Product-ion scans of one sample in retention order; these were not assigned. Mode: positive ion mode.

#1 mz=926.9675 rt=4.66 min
over 50%: 922.009 / 923.014. 15 to 50%: 924.012. up to 15%: 132.983 / 168.042 / 209.044 / 229.918 / 256.823 / 288.079 / 350.941 / 426.267 / 435.223 / 582.286 / 617.523 / 658.505 / 662.817 / 694.565 / 720.793 / 728.799 / 738.847 / 767.646 / 793.000 / 797.883 / 805.803 / 814.386 / 843.274 / 892.264 / 922.496.

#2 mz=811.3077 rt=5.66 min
over 50%: 425.135. 15 to 50%: 426.139. up to 15%: 177.068 / 184.075 / 223.071 / 256.221 / 312.750 / 356.065 / 367.251 / 368.700 / 371.959 / 409.199 / 410.226 / 416.932 / 424.967 / 425.085 / 425.213 / 427.140 / 461.033 / 502.963 / 511.136 / 565.028 / 610.980 / 720.126 / 737.011 / 747.273 / 800.569 / 808.418.

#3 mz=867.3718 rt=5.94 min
over 50%: 453.168. 15 to 50%: 437.188 / 438.194 / 454.171 / 455.164. up to 15%: 128.952 / 195.040 / 239.167 / 258.115 / 281.128 / 327.729 / 344.968 / 368.140 / 421.042 / 452.934 / 454.085 / 454.230 / 454.259 / 560.054 / 586.824 / 599.498 / 603.579 / 604.058 / 605.524 / 632.917 / 751.834 / 805.369 / 827.086.

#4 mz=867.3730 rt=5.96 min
over 50%: 453.167. 15 to 50%: 454.169. up to 15%: 114.089 / 116.102 / 184.067 / 185.171 / 215.246 / 230.926 / 242.855 / 313.975 / 315.008 / 340.966 / 362.944 / 437.190 / 440.235 / 450.889 / 453.259 / 455.170 / 455.255 / 456.175 / 456.219 / 457.259 / 499.110 / 563.465 / 595.829 / 619.580 / 782.106 / 846.990.

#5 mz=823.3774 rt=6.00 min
over 50%: 437.193. 15 to 50%: 438.192 / 439.211. up to 15%: 115.089 / 216.125 / 242.177 / 272.184 / 406.262 / 408.709 / 409.193 / 409.276 / 410.173 / 411.201 / 427.146 / 433.918 / 436.892 / 437.324 / 437.403 / 465.972 / 549.058 / 567.043 / 569.088 / 590.368 / 629.221 / 699.800 / 705.077 / 708.237 / 821.145.

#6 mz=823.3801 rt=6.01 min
over 50%: 437.194 / 438.197. up to 15%: 91.057 / 110.846 / 119.085 / 120.086 / 184.075 / 198.159 / 282.145 / 296.292 / 338.749 / 379.132 / 389.204 / 409.180 / 411.177 / 415.211 / 416.209 / 417.225 / 427.919 / 437.059 / 440.523 / 604.801 / 633.232 / 657.139 / 713.039 / 765.490 / 766.591 / 794.989.

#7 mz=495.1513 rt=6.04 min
over 50%: 437.191. 15 to 50%: 303.113 / 438.194. up to 15%: 102.090 / 126.054 / 151.162 / 164.928 / 189.005 / 190.089 / 196.002 / 197.086 / 199.948 / 200.016 / 201.012 / 225.996 / 229.045 / 233.043 / 234.791 / 289.979 / 348.863 / 353.120 / 390.845 / 404.001 / 436.190 / 437.291 / 439.203 / 453.162 / 454.098.

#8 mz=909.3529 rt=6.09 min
over 50%: 437.192. 15 to 50%: 438.196 / 495.154 / 499.165. up to 15%: 83.055 / 119.087 / 242.149 / 310.133 / 361.091 / 367.449 / 375.064 / 437.348 / 453.145 / 471.164 / 491.130 / 492.132 / 493.129 / 495.267 / 496.154 / 497.151 / 497.228 / 500.174 / 510.153 / 512.166 / 545.357 / 571.078 / 629.171 / 907.308.

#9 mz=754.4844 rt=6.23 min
over 50%: 437.193 / 438.196. 15 to 50%: 439.191 / 440.210. up to 15%: 174.930 / 184.072 / 185.077 / 196.874 / 224.084 / 229.120 / 232.800 / 237.001 / 237.108 / 244.101 / 266.900 / 303.085 / 338.299 / 345.869 / 409.320 / 421.854 / 438.237 / 456.016 / 485.008 / 495.063 / 505.825 / 587.271 / 595.033 / 600.793.

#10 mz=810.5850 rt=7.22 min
over 50%: 184.072. 15 to 50%: 185.077 / 552.512. up to 15%: 99.016 / 111.119 / 133.083 / 138.063 / 147.002 / 183.959 / 207.997 / 223.195 / 242.279 / 295.092 / 312.778 / 315.064 / 318.145 / 387.073 / 394.330 / 402.305 / 526.290 / 549.487 / 562.173 / 580.321 / 632.566 / 657.990 / 666.492 / 690.292 / 810.594.

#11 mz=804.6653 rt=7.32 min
over 50%: 184.074. 15 to 50%: 185.077 / 661.612. up to 15%: 98.006 / 177.111 / 184.104 / 186.075 / 192.040 / 214.052 / 274.880 / 299.201 / 301.143 / 443.243 / 445.825 / 461.285 / 465.235 / 467.200 / 484.230 / 490.298 / 504.297 / 504.382 / 526.285 / 527.293 / 559.038 / 584.250 / 607.575 / 645.152 / 646.279.

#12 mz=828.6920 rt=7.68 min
over 50%: 184.072. up to 15%: 85.027 / 117.068 / 140.074 / 185.074 / 186.076 / 237.228 / 264.266 / 265.267 / 282.309 / 282.930 / 330.112 / 349.342 / 507.866 / 530.219 / 539.565 / 551.505 / 552.503 / 587.623 / 630.623 / 655.367 / 687.612 / 689.644 / 739.518 / 770.530 / 810.688 / 821.983 / 826.657.

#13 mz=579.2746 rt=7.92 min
over 50%: 579.276. up to 15%: 82.941 / 96.054 / 135.034 / 135.075 / 167.967 / 184.075 / 200.109 / 226.032 / 249.149 / 252.051 / 281.125 / 292.095 / 311.290 / 331.207 / 343.219 / 359.174 / 397.198 / 437.215 / 437.782 / 439.425 / 463.127 / 501.208 / 525.341 / 561.279 / 562.263 / 576.244 / 577.433.

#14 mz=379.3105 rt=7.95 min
over 50%: 379.312. 15 to 50%: 195.093. up to 15%: 126.063 / 141.021 / 144.081 / 145.941 / 147.009 / 156.997 / 182.083 / 183.086 / 184.069 / 185.791 / 255.115 / 260.098 / 359.348 / 367.811 / 377.203.

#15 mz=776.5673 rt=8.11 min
over 50%: 184.073. up to 15%: 121.096 / 124.901 / 124.996 / 171.224 / 204.093 / 217.064 / 221.133 / 252.815 / 264.270 / 265.270 / 282.286 / 397.360 / 402.863 / 417.164 / 496.706 / 553.343 / 556.245 / 574.532 / 575.511 / 575.581 / 576.552 / 594.578 / 634.587 / 666.379 / 721.476 / 736.321 / 738.415.

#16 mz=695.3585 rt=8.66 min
over 50%: 659.287. 15 to 50%: 581.244 / 582.247 / 637.304 / 638.316. up to 15%: 138.133 / 178.131 / 184.069 / 207.035 / 266.861 / 277.251 / 278.836 / 393.084 / 393.120 / 401.014 / 434.950 / 493.362 / 523.466 / 525.176 / 527.202 / 544.215 / 583.252 / 631.068 / 654.191 / 658.189 / 659.413 / 660.289 / 680.560.

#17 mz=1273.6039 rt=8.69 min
over 50%: 637.305 / 638.308. 15 to 50%: 581.241 / 639.313. up to 15%: 545.728 / 582.247 / 612.849 / 621.605 / 624.429 / 626.432 / 633.517 / 635.124 / 636.292 / 637.391 / 638.093 / 638.405 / 638.897 / 639.409 / 640.551 / 641.361 / 661.288 / 781.561 / 782.567 / 796.604 / 808.579 / 814.619 / 837.690 / 1273.605.

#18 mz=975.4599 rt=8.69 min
over 50%: 637.306 / 659.294. 15 to 50%: 149.096 / 337.103 / 337.222 / 638.304 / 647.619 / 660.307. up to 15%: 140.065 / 290.145 / 337.167 / 337.193 / 340.247 / 340.299 / 341.289 / 342.782 / 437.192 / 582.258 / 639.331 / 640.294 / 649.355 / 650.708 / 654.344 / 655.335 / 667.873 / 679.337 / 810.596 / 956.709.

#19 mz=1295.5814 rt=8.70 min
over 50%: 637.304 / 659.287. 15 to 50%: 638.309 / 660.291. up to 15%: 174.021 / 352.265 / 366.144 / 478.386 / 488.188 / 581.245 / 582.232 / 637.410 / 637.823 / 638.424 / 639.314 / 641.819 / 654.331 / 656.333 / 658.093 / 659.768 / 661.300 / 701.304 / 727.580 / 756.537 / 839.673 / 977.952 / 1274.626 / 1275.596.

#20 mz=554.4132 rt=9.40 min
over 50%: 264.267. 15 to 50%: 252.265 / 265.271 / 278.283 / 282.277 / 411.384. up to 15%: 68.884 / 95.084 / 97.101 / 98.982 / 99.115 / 107.960 / 124.011 / 133.079 / 155.012 / 171.133 / 189.018 / 240.213 / 250.255 / 263.767 / 266.275 / 280.295 / 283.280 / 311.290 / 380.388 / 411.317 / 412.389 / 552.262.

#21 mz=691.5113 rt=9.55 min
over 50%: 184.072 / 691.515. 15 to 50%: 97.099 / 204.136 / 247.245 / 264.228 / 271.172 / 394.374 / 552.499 / 689.495. up to 15%: 95.084 / 135.122 / 140.062 / 155.011 / 184.098 / 185.069 / 202.113 / 218.146 / 227.130 / 254.252 / 265.266 / 292.306 / 309.289 / 353.221 / 409.345 / 505.423 / 551.501 / 631.602.

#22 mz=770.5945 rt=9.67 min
over 50%: 184.072. 15 to 50%: 146.980 / 627.533 / 628.531. up to 15%: 80.063 / 81.065 / 85.102 / 104.102 / 120.962 / 149.137 / 155.018 / 164.009 / 164.956 / 185.071 / 208.005 / 228.209 / 330.285 / 361.270 / 573.493 / 625.522 / 629.545 / 630.568 / 633.583 / 709.513 / 756.555 / 761.574 / 768.626 / 770.606.

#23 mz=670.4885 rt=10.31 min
over 50%: 157.120 / 158.122 / 175.131 / 187.919 / 227.125 / 273.202 / 351.254 / 523.384 / 616.491 / 667.598 / 668.629. 15 to 50%: 99.079 / 133.091 / 145.085 / 176.136 / 177.116 / 178.936 / 203.124 / 226.944 / 233.183 / 282.279 / 380.260 / 446.720 / 447.325 / 456.176 / 493.433 / 627.373 / 670.483.

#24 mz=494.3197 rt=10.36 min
over 50%: 253.043 / 309.104 / 365.169. 15 to 50%: 133.061 / 161.131 / 254.043 / 271.136 / 334.220 / 366.170 / 368.174 / 433.326. up to 15%: 125.938 / 155.016 / 192.133 / 252.155 / 254.072 / 267.232 / 271.049 / 291.806 / 309.147 / 310.111 / 337.813 / 365.091 / 383.176 / 395.172 / 421.228 / 437.200 / 477.291.

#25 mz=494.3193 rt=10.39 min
over 50%: 253.043 / 309.105. 15 to 50%: 147.120 / 254.046 / 310.110 / 365.169 / 366.171 / 405.322 / 433.322. up to 15%: 172.861 / 177.013 / 177.081 / 185.079 / 187.137 / 195.090 / 195.132 / 252.919 / 261.749 / 294.075 / 308.336 / 308.371 / 328.114 / 332.830 / 397.356 / 421.225 / 434.322 / 437.403 / 477.290.

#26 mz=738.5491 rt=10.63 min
over 50%: 738.550. 15 to 50%: 184.075. up to 15%: 99.081 / 120.965 / 124.087 / 139.076 / 150.101 / 185.072 / 198.974 / 243.289 / 258.160 / 313.268 / 320.262 / 341.282 / 348.114 / 465.360 / 549.306 / 576.512 / 577.524 / 583.396 / 599.500 / 601.525 / 603.523 / 631.443 / 656.370 / 735.568 / 735.643 / 736.486.

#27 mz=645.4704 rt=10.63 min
over 50%: 645.472. 15 to 50%: 313.275. up to 15%: 81.067 / 85.097 / 87.043 / 109.098 / 117.089 / 133.081 / 142.935 / 157.121 / 171.103 / 177.121 / 229.060 / 253.068 / 262.251 / 264.267 / 269.215 / 282.274 / 389.216 / 425.226 / 475.278 / 482.700 / 518.335 / 588.580 / 630.521 / 642.598 / 643.540 / 643.584.

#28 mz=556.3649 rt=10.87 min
over 50%: 87.042 / 111.114 / 117.091 / 133.089 / 168.003 / 177.111 / 178.128 / 213.247 / 255.115 / 262.219 / 268.308 / 270.284 / 278.152 / 279.284 / 280.301 / 282.302 / 283.305 / 284.289 / 289.184 / 298.307 / 320.333 / 322.317 / 368.326 / 459.400 / 496.373 / 519.484 / 536.581 / 554.580.

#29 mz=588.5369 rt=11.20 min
over 50%: 588.541. up to 15%: 101.068 / 115.076 / 133.089 / 139.106 / 147.050 / 160.119 / 177.108 / 189.104 / 216.925 / 226.959 / 250.133 / 264.271 / 283.258 / 295.212 / 305.304 / 310.309 / 313.204 / 325.333 / 333.309 / 378.030 / 388.361 / 389.216 / 471.334 / 525.232 / 544.424 / 545.365 / 560.516.

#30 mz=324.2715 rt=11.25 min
over 50%: 324.269. 15 to 50%: 112.022. up to 15%: 99.014 / 100.023 / 128.923 / 155.073 / 168.176 / 178.133 / 180.075 / 193.884 / 222.095 / 285.178 / 291.195 / 294.154 / 306.147.

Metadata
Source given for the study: Homo sapiens
Acquired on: maXis
Study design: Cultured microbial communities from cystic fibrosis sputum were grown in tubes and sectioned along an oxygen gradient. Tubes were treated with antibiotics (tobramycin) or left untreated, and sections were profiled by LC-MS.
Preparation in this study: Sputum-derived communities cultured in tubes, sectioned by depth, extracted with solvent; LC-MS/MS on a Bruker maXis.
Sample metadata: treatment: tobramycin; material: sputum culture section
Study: 3D WinCF Tubes
Accession: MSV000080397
